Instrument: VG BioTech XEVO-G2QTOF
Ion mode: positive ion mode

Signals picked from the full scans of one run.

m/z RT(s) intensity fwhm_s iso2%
245.117 732 3.8e2 1 -
102.092 733 4.4e2 3 -
245.117 733 4.2e2 1 -
190.958 733 5.2e2 4 -
245.113 733 4.6e2 2 -
158.098 733 4.8e2 1 -
103.134 733 3.5e2 1 -
207.160 734 6.3e2 3 -
174.129 734 4.2e2 4 -
170.097 734 4.2e2 1 -
88.076 734 6.9e2 1 -
245.118 734 4.0e2 0 -
279.095 735 8.0e2 5 -
149.023 735 3.3e2 0 -
382.316 735 5.6e2 1 -
147.933 735 6.1e2 1 -
171.150 735 5.8e2 4 -
215.127 735 3.7e2 2 -
245.112 736 4.1e2 1 -
103.132 736 3.6e2 3 -
382.319 736 3.9e2 1 -
279.094 736 5.6e2 2 -
170.097 737 4.3e2 5 -
130.160 737 3.6e2 2 -
259.148 737 3.9e2 1 -
85.077 737 4.4e2 3 -
149.931 738 6.1e2 3 -
158.097 739 4.5e2 4 -
190.957 739 5.8e2 1 -
102.093 739 4.6e2 2 -
188.956 739 4.2e2 1 -
187.126 739 3.2e2 4 -
624.201 739 3.6e2 1 -
88.077 739 5.8e2 3 -
611.185 739 8.4e2 1 -
638.212 739 5.4e2 2 -
182.188 739 4.0e2 1 -
612.184 739 5.4e2 4 -
279.095 740 7.6e2 2 -
382.316 740 6.6e2 2 -
102.090 740 4.0e2 1 -
149.022 740 3.6e2 1 -
190.962 740 3.6e2 1 -
252.217 740 3.6e2 2 -
251.186 740 5.0e2 2 -
182.193 740 4.1e2 1 -
279.090 740 6.3e2 1 -
147.932 741 6.1e2 7 -
245.115 741 6.1e2 2 -
611.181 741 4.0e2 2 -
85.077 741 4.5e2 3 -
103.131 741 3.7e2 5 -
611.197 742 4.0e2 2 -
130.160 742 3.4e2 1 -
252.217 742 3.8e2 1 -
207.160 742 7.1e2 11 -
610.188 742 3.5e2 1 -
114.092 743 3.5e2 1 -
139.124 743 3.9e2 1 -
188.958 743 5.8e2 6 -
251.186 743 7.1e2 2 -
139.121 743 4.0e2 1 -
170.096 743 3.7e2 3 -
158.097 744 4.4e2 4 -
174.128 744 4.0e2 4 -
252.217 744 3.5e2 1 -
259.152 744 4.1e2 1 -
338.342 745 5.4e2 3 -
102.093 745 6.8e2 1 -
171.149 745 5.6e2 5 -
158.096 745 5.4e2 1 -
139.123 745 3.8e2 1 -
190.958 746 5.1e2 4 -
149.023 746 3.3e2 4 -
338.344 746 5.5e2 1 -
382.317 746 5.2e2 3 -
245.113 746 4.6e2 1 -
88.076 747 5.2e2 5 -
251.186 747 7.0e2 2 -
85.079 747 4.1e2 1 -
174.128 747 4.2e2 1 -
149.931 748 6.4e2 4 -
252.218 748 3.3e2 3 -
103.132 749 5.0e2 2 -
207.159 749 7.9e2 2 -
338.343 749 5.7e2 5 -
171.150 750 4.7e2 5 -
182.190 750 4.2e2 5 -
158.100 750 3.9e2 1 -
215.123 750 5.2e2 1 -
190.957 750 4.5e2 1 -
279.095 751 7.2e2 5 -
382.313 751 3.9e2 1 -
215.127 751 5.0e2 3 -
170.097 751 4.3e2 6 -
88.077 751 5.8e2 2 -
188.959 752 5.8e2 4 -
147.932 752 6.0e2 6 -
85.077 752 4.6e2 2 -
252.217 752 3.3e2 2 -
245.115 753 4.0e2 1 -
139.124 753 4.4e2 1 -
245.118 753 3.7e2 1 -
338.339 753 4.5e2 4 -
289.142 754 3.3e2 1 -
182.191 754 8.4e2 4 -
171.152 754 3.9e2 2 -
186.150 754 4.4e2 3 -
215.128 754 3.9e2 1 -
427.377 755 6.2e2 2 -
449.364 755 3.5e2 1 -
236.029 755 5.8e2 3 -
171.150 755 5.1e2 2 -
162.995 755 3.5e2 2 -
171.186 755 4.5e2 2 -
149.024 755 4.4e2 1 -
206.018 755 3.9e2 3 -
238.029 755 3.6e2 1 -
207.159 755 4.8e2 2 -
382.318 755 4.1e2 1 -
206.017 755 3.9e2 1 -
85.075 756 5.6e2 1 -
290.075 756 3.8e2 2 -
147.985 756 6.9e2 2 -
338.343 756 5.0e2 3 -
112.088 756 5.9e2 1 -
170.100 756 3.3e2 3 -
200.204 756 3.5e2 2 -
190.960 756 3.8e2 2 -
205.041 756 4.5e2 1 -
207.162 756 3.8e2 4 -
111.092 757 3.5e2 2 -
200.201 757 3.8e2 4 -
338.340 757 5.1e2 1 -
338.344 757 4.4e2 3 -
382.319 757 3.4e2 1 -
236.029 758 3.5e2 1 -
124.088 758 3.3e2 1 -
105.956 760 4.9e2 1 -
750.521 760 3.3e2 1 -
190.958 761 4.0e2 1 -
251.187 761 3.9e2 0 -
279.094 761 7.9e2 6 -
382.315 762 4.8e2 1 -
750.515 762 3.8e2 2 -
147.932 762 5.1e2 2 -
764.568 762 3.3e2 1 -
207.161 762 3.8e2 1 -
764.544 763 4.1e2 1 -
171.147 763 3.8e2 1 -
124.088 763 3.6e2 1 -
207.157 763 3.5e2 0 -
382.316 764 5.4e2 2 -
188.959 764 4.4e2 1 -
279.096 764 8.1e2 3 -
171.150 764 4.5e2 2 -
190.956 764 3.7e2 1 -
338.347 764 4.0e2 2 -
301.162 764 3.4e2 1 -
279.094 765 7.6e2 1 -
252.217 765 5.7e2 4 -
232.016 765 6.4e2 4 -
104.109 765 3.5e2 0 -
315.182 765 3.3e2 2 -
301.164 765 3.4e2 2 -
190.959 765 3.7e2 3 -
124.088 765 3.4e2 1 -
382.320 765 5.7e2 1 -
147.932 765 4.2e2 2 -
174.128 765 4.0e2 1 -
232.015 766 6.5e2 2 -
243.121 766 3.5e2 2 -
279.090 766 7.8e2 1 -
245.119 766 4.2e2 1 -
259.153 766 5.8e2 2 -
217.104 766 4.7e2 3 -
234.017 766 4.2e2 1 -
102.092 766 3.6e2 2 -
207.161 766 3.7e2 1 -
279.095 766 7.6e2 1 -
105.956 766 6.3e2 1 -
85.075 766 3.4e2 1 -
315.179 766 3.5e2 1 -
366.370 766 5.7e2 1 -
251.188 766 5.5e2 1 -
190.989 766 6.2e2 1 -
145.981 767 7.0e2 1 -
85.077 767 7.5e2 1 -
259.026 767 4.8e2 1 -
132.036 767 3.5e2 1 -
190.003 767 3.4e2 1 -
954.618 767 7.2e2 1 -
104.108 767 7.1e2 1 -
127.968 767 7.0e2 0 -
259.023 767 6.4e2 0 -
195.125 767 5.8e2 1 -
100.958 767 5.3e2 1 -
213.019 767 5.0e2 1 -
975.563 767 8.4e2 1 64
490.819 767 6.5e2 1 -
